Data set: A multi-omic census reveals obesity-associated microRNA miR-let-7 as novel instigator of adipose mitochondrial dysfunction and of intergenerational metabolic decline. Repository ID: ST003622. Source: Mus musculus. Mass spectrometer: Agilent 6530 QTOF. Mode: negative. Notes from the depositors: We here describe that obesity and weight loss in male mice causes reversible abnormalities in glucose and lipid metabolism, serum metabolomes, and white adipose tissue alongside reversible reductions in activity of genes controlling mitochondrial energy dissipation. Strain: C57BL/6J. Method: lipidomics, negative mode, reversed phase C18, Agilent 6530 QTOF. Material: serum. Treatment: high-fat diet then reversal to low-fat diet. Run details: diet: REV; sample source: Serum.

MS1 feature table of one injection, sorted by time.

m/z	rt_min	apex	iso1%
221.002	12.33	1.5e3	-
359.187	12.33	1.2e3	-
1031.002	12.33	1.2e3	-
850.999	12.33	1.1e3	-
445.991	12.33	1.1e3	-
613.009	12.34	2.1e3	-
529.013	12.34	1.8e3	-
356.968	12.34	1.8e3	-
449.016	12.34	1.6e3	-
181.074	12.34	1.2e3	-
146.974	12.34	1.3e3	-
192.962	12.34	1.2e3	-
745.018	12.35	1.3e3	-
353.213	12.35	1.3e3	-
179.062	12.36	1.5e3	-
464.138	12.36	1.4e3	-
401.134	12.36	1.3e3	-
182.991	12.36	1.1e3	-
283.034	12.37	3.2e3	-
341.112	12.37	1.7e3	-
303.003	12.37	1.2e3	-
663.032	12.38	1.7e3	-
169.064	12.38	1.1e3	-
101.004	12.39	2.3e3	-
337.230	12.39	1.5e3	-
282.256	12.39	1.3e3	-
181.070	12.39	1.2e3	-
383.010	12.39	1.1e3	-
101.001	12.39	2.3e3	-
483.136	12.39	1.3e3	-
226.987	12.39	1.2e3	-
364.980	12.40	2.7e3	-
531.008	12.40	1.6e3	-
301.009	12.41	1.5e3	-
612.314	12.41	1.3e3	-
382.137	12.41	1.2e3	-
984.997	12.41	1.2e3	-
171.101	12.41	1.2e3	-
799.031	12.41	1.2e3	-
704.007	12.41	1.1e3	-
202.033	12.42	1.3e3	-
745.028	12.43	1.5e3	-
400.145	12.44	1.7e3	-
353.207	12.44	1.5e3	-
142.119	12.44	1.4e3	-
921.026	12.44	1.2e3	-
793.011	12.44	1.1e3	-
814.993	12.44	1.3e3	-
195.083	12.44	1.3e3	-
203.102	12.44	1.1e3	-
447.031	12.45	3.3e3	-
401.131	12.45	1.4e3	-
226.981	12.45	1.3e3	-
489.291	12.45	1.2e3	-
270.093	12.46	1.3e3	-
212.100	12.46	1.3e3	-
421.157	12.46	1.2e3	-
359.188	12.46	1.2e3	-
449.018	12.47	1.5e3	-
146.971	12.48	1.6e3	-
487.309	12.48	1.5e3	-
325.184	12.48	1.4e3	-
612.308	12.48	1.3e3	-
239.002	12.48	1.3e3	-
447.023	12.49	3.0e3	-
159.079	12.49	2.3e3	-
374.997	12.49	1.7e3	-
889.001	12.49	1.2e3	-
297.086	12.49	1.2e3	-
958.976	12.50	1.5e3	-
732.994	12.50	1.4e3	-
1060.995	12.51	1.2e3	-
464.137	12.52	1.6e3	-
219.006	12.52	1.4e3	-
529.010	12.53	2.1e3	-
613.010	12.53	1.9e3	-
449.023	12.53	1.6e3	-
301.007	12.53	1.3e3	-
340.125	12.53	1.2e3	-
179.061	12.54	1.4e3	-
827.015	12.54	1.2e3	-
456.023	12.54	1.2e3	-
629.020	12.55	1.4e3	-
421.159	12.55	1.2e3	-
225.025	12.56	2.4e3	-
309.173	12.56	1.5e3	-
422.996	12.56	1.3e3	-
276.994	12.57	2.5e3	-
240.100	12.58	2.4e3	-
253.034	12.58	2.1e3	-
353.210	12.58	1.3e3	-
739.013	12.58	1.1e3	-
947.016	12.58	1.2e3	-
568.992	12.58	1.1e3	-
303.003	12.59	1.3e3	-
611.011	12.60	2.0e3	-
1119.021	12.60	1.4e3	-
469.206	12.61	2.4e3	-
337.232	12.61	1.2e3	-
381.166	12.61	1.2e3	-
